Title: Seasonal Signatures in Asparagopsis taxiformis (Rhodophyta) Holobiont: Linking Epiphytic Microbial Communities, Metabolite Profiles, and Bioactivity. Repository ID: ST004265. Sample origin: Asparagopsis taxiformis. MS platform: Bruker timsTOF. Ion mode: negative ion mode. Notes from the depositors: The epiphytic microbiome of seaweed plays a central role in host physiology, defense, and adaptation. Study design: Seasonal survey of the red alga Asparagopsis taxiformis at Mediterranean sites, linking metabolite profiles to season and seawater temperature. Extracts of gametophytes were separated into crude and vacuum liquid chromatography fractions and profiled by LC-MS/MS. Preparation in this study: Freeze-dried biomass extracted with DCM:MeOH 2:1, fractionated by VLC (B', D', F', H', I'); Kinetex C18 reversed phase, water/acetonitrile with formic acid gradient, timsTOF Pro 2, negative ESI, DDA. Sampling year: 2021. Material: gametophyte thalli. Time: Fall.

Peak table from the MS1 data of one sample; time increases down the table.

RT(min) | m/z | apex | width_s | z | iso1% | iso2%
6.29 | 221.155 | 1.2e4 | 7 | - | - | -
6.32 | 756.539 | 2.2e4 | 7 | 1 | 15 | 77
6.32 | 754.542 | 1.7e4 | 7 | - | - | -
6.32 | 600.701 | 1.1e4 | 9 | - | - | -
6.32 | 598.701 | 7.6e3 | 9 | - | - | -
6.32 | 752.543 | 7.3e3 | 8 | - | - | -
6.41 | 351.218 | 7.7e3 | 7 | - | - | -
6.43 | 678.610 | 1.3e4 | 6 | - | - | -
6.43 | 680.608 | 1.3e4 | 6 | - | - | -
6.47 | 724.513 | 4.7e4 | 7 | 1 | 16 | 75
6.47 | 223.134 | 4.0e4 | 7 | 1 | 17 | -
6.49 | 722.515 | 3.5e4 | 7 | 1 | 14 | -
6.49 | 720.517 | 1.5e4 | 7 | - | - | -
6.49 | 728.509 | 1.4e4 | 7 | - | - | -
6.49 | 290.816 | 8.1e3 | 10 | - | - | -
6.52 | 770.501 | 1.9e4 | 7 | 1 | 14 | 100
6.52 | 768.503 | 1.1e4 | 7 | - | - | -
6.52 | 774.497 | 9.5e3 | 7 | - | - | -
6.54 | 284.972 | 1.9e4 | 13 | 1 | 11 | -
6.56 | 282.974 | 1.5e4 | 13 | 1 | 13 | -
6.56 | 804.439 | 7.4e3 | 7 | - | - | -
6.61 | 473.073 | 1.2e4 | 13 | 1 | 23 | 53
6.63 | 328.922 | 3.5e5 | 13 | 1 | 10 | 47
6.63 | 326.924 | 1.8e5 | 12 | 1 | 10 | -
6.63 | 445.187 | 2.3e4 | 6 | 1 | 29 | -
6.63 | 400.668 | 1.0e4 | 18 | - | - | -
6.66 | 544.966 | 1.4e4 | 7 | - | - | -
6.68 | 238.754 | 1.9e4 | 9 | - | - | -
6.68 | 240.752 | 1.9e4 | 8 | - | - | -
6.68 | 658.619 | 1.1e4 | 7 | - | - | -
6.68 | 660.617 | 1.0e4 | 5 | - | - | -
6.70 | 414.904 | 1.2e4 | 6 | - | - | -
6.70 | 265.148 | 9.3e3 | 6 | - | - | -
6.70 | 236.756 | 8.2e3 | 8 | - | - | -
6.70 | 188.939 | 8.2e3 | 139 | - | - | -
6.70 | 416.902 | 7.2e3 | 6 | - | - | -
6.79 | 269.212 | 2.9e4 | 10 | 1 | 20 | -
6.79 | 456.758 | 7.4e3 | 8 | - | - | -
6.82 | 211.134 | 1.1e5 | 7 | 1 | 14 | -
6.82 | 726.528 | 6.0e4 | 7 | 1 | 13 | 74
6.82 | 258.843 | 4.7e4 | 9 | - | - | -
6.82 | 724.530 | 4.4e4 | 7 | 1 | 12 | -
6.82 | 644.604 | 4.3e4 | 7 | 1 | 14 | 91
6.82 | 167.144 | 3.3e4 | 7 | - | - | -
6.82 | 256.846 | 2.4e4 | 9 | - | - | -
6.82 | 260.842 | 2.4e4 | 9 | - | - | -
6.82 | 642.607 | 2.3e4 | 7 | - | - | -
6.82 | 648.601 | 2.1e4 | 7 | - | - | -
6.82 | 722.532 | 2.1e4 | 7 | - | - | -
6.82 | 154.063 | 1.8e4 | 7 | - | - | -
6.82 | 730.524 | 1.7e4 | 7 | - | - | -
6.82 | 526.735 | 1.6e4 | 7 | - | - | -
6.82 | 564.679 | 1.3e4 | 7 | - | - | -
6.82 | 756.538 | 1.1e4 | 9 | - | - | -
6.82 | 524.737 | 1.1e4 | 7 | - | - | -
6.82 | 528.733 | 1.1e4 | 7 | - | - | -
6.82 | 758.537 | 9.1e3 | 7 | - | - | -
6.82 | 754.541 | 8.9e3 | 9 | - | - | -
6.82 | 562.681 | 8.9e3 | 7 | - | - | -
6.82 | 470.754 | 8.8e3 | 11 | - | - | -
6.82 | 566.680 | 8.4e3 | 7 | - | - | -
6.82 | 582.689 | 8.0e3 | 7 | - | - | -
6.82 | 454.759 | 7.7e3 | 8 | - | - | -
6.85 | 317.216 | 3.1e5 | 10 | 1 | 21 | 5
6.85 | 804.440 | 2.2e4 | 7 | - | - | -
6.85 | 806.437 | 2.0e4 | 7 | - | - | -
6.85 | 802.441 | 1.3e4 | 7 | - | - | -
6.85 | 808.435 | 1.3e4 | 7 | - | - | -
6.85 | 596.641 | 1.1e4 | 9 | - | - | -
6.85 | 598.639 | 1.1e4 | 7 | - | - | -
6.85 | 349.139 | 1.1e4 | 8 | - | - | -
6.85 | 351.136 | 1.1e4 | 8 | - | - | -
6.85 | 373.118 | 1.1e4 | 8 | - | - | -
6.85 | 371.120 | 1.0e4 | 8 | - | - | -
6.85 | 472.752 | 9.1e3 | 10 | - | - | -
6.85 | 339.198 | 9.1e3 | 10 | - | - | -
6.91 | 433.259 | 2.0e4 | 8 | 1 | 29 | -
6.91 | 286.839 | 1.1e4 | 8 | - | - | -
6.91 | 482.791 | 7.2e3 | 6 | - | - | -
6.93 | 698.574 | 1.5e4 | 8 | - | - | -
6.93 | 696.576 | 1.3e4 | 8 | - | - | -
6.93 | 700.572 | 8.2e3 | 8 | - | - | -
6.96 | 660.600 | 9.4e3 | 13 | - | - | -
6.96 | 311.169 | 8.1e3 | 10 | 1 | 20 | -
6.96 | 662.598 | 7.8e3 | 11 | - | - | -
6.98 | 742.524 | 1.8e5 | 6 | 1 | 13 | 73
6.98 | 740.526 | 1.4e5 | 6 | 1 | 13 | -
6.98 | 538.582 | 1.0e5 | 8 | 1 | 7 | 100
6.98 | 738.528 | 5.6e4 | 6 | 1 | 16 | -
6.98 | 542.577 | 5.1e4 | 8 | 1 | 8 | 21
6.98 | 746.520 | 5.0e4 | 6 | 1 | 14 | 17
6.98 | 536.584 | 4.9e4 | 8 | 1 | 7 | -
6.98 | 300.836 | 3.7e4 | 8 | - | - | -
6.98 | 298.839 | 2.0e4 | 8 | - | - | -
6.98 | 302.834 | 2.0e4 | 8 | - | - | -
6.98 | 614.615 | 1.4e4 | 8 | - | - | -
6.98 | 612.618 | 1.2e4 | 8 | - | - | -
6.98 | 616.612 | 1.1e4 | 8 | - | - | -
6.98 | 534.586 | 1.0e4 | 8 | - | - | -
6.98 | 736.530 | 9.6e3 | 6 | - | - | -
